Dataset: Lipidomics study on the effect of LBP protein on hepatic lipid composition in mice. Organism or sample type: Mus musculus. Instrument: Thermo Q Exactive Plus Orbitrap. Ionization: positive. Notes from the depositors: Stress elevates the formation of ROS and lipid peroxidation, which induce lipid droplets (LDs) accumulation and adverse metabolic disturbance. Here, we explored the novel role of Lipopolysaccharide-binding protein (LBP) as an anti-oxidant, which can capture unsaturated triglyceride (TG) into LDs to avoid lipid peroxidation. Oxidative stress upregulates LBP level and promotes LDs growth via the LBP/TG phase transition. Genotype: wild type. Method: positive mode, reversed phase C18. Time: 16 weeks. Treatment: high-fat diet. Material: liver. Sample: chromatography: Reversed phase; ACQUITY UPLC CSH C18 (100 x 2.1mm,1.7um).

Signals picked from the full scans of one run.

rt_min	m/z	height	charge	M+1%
7.92	255.233	2.2e5	-	-
7.92	207.646	2.2e5	-	-
7.92	447.349	2.1e5	-	-
7.92	207.891	2.0e5	-	-
7.92	434.764	1.2e5	-	-
7.92	988.531	1.1e5	-	-
7.92	207.897	1.1e5	-	-
7.94	279.094	3.4e5	-	-
7.97	762.510	2.5e6	1	44
7.97	802.539	1.7e6	1	61
7.97	840.578	4.7e5	1	49
7.97	818.513	2.7e5	1	40
7.97	774.568	2.2e5	-	-
7.99	907.534	2.4e6	1	48
7.99	826.539	1.5e6	1	55
7.99	929.517	7.7e5	1	62
7.99	923.501	4.0e5	-	-
7.99	339.291	3.9e5	-	-
7.99	930.609	3.5e5	1	66
7.99	997.504	1.7e5	-	-
7.99	991.489	1.5e5	-	-
7.99	257.176	1.0e5	-	-
7.99	228.106	1.0e5	-	-
8.01	850.788	2.6e6	1	56
8.01	904.834	2.5e6	1	51
8.01	824.773	2.3e6	1	62
8.01	885.552	2.0e6	1	49
8.01	872.774	1.8e6	-	-
8.01	908.866	7.1e5	-	-
8.01	513.844	7.0e5	-	-
8.01	881.761	6.6e5	1	58
8.01	879.746	5.6e5	1	65
8.01	857.760	5.6e5	1	64
8.01	573.903	4.2e5	-	-
8.01	829.728	4.0e5	-	-
8.01	885.792	2.7e5	-	-
8.01	300.146	2.7e5	-	-
8.01	842.514	2.1e5	-	-
8.01	897.732	2.0e5	-	-
8.01	894.527	1.6e5	-	-
